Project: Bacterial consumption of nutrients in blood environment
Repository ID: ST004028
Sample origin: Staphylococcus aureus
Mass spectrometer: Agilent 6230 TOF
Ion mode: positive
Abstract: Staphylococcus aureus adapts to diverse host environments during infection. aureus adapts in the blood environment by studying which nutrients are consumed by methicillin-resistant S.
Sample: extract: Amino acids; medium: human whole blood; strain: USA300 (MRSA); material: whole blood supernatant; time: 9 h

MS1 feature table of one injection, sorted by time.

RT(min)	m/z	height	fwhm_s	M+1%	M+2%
11.72	484.838	7.1e3	14	-	-
11.72	219.088	7.0e3	6	-	-
11.74	110.065	3.2e4	13	-	-
11.74	405.115	1.7e4	55	-	-
11.74	177.066	1.3e4	11	-	-
11.74	216.017	1.1e4	12	-	-
11.74	193.038	1.1e4	8	-	-
11.74	378.199	1.1e4	46	-	-
11.74	369.228	7.7e3	12	-	-
11.74	245.050	6.6e3	8	-	-
11.75	116.108	3.2e4	6	-	-
11.75	269.107	2.5e4	12	-	-
11.75	291.163	8.9e3	7	-	-
11.75	429.320	8.4e3	11	-	-
11.77	384.158	1.5e4	156	-	-
11.77	166.096	1.4e4	9	-	-
11.77	311.147	1.2e4	5	-	-
11.77	136.117	1.1e4	49	-	-
11.77	287.097	9.1e3	19	-	-
11.77	276.162	8.4e3	11	-	-
11.79	200.179	3.2e4	11	17	-
11.79	295.154	1.7e4	69	29	-
11.79	422.305	1.1e4	24	-	-
11.79	487.363	7.1e3	11	-	-
11.80	78.092	3.4e4	142	-	-
11.80	351.186	7.0e3	30	-	-
11.80	305.162	7.0e3	18	-	-
11.82	168.107	6.8e3	5	-	-
11.84	615.324	1.2e4	20	-	-
11.84	223.152	9.4e3	8	-	-
11.85	473.345	2.6e4	16	45	-
11.85	231.148	2.2e4	5	-	-
11.85	323.173	1.7e4	9	-	-
11.85	345.157	1.7e4	4	-	-
11.85	728.407	8.2e3	5	-	-
11.85	502.257	8.1e3	4	-	-
11.85	71.061	8.0e3	47	-	-
11.85	327.059	7.8e3	13	-	-
11.85	824.321	6.5e3	50	-	-
11.87	513.248	3.0e4	5	26	-
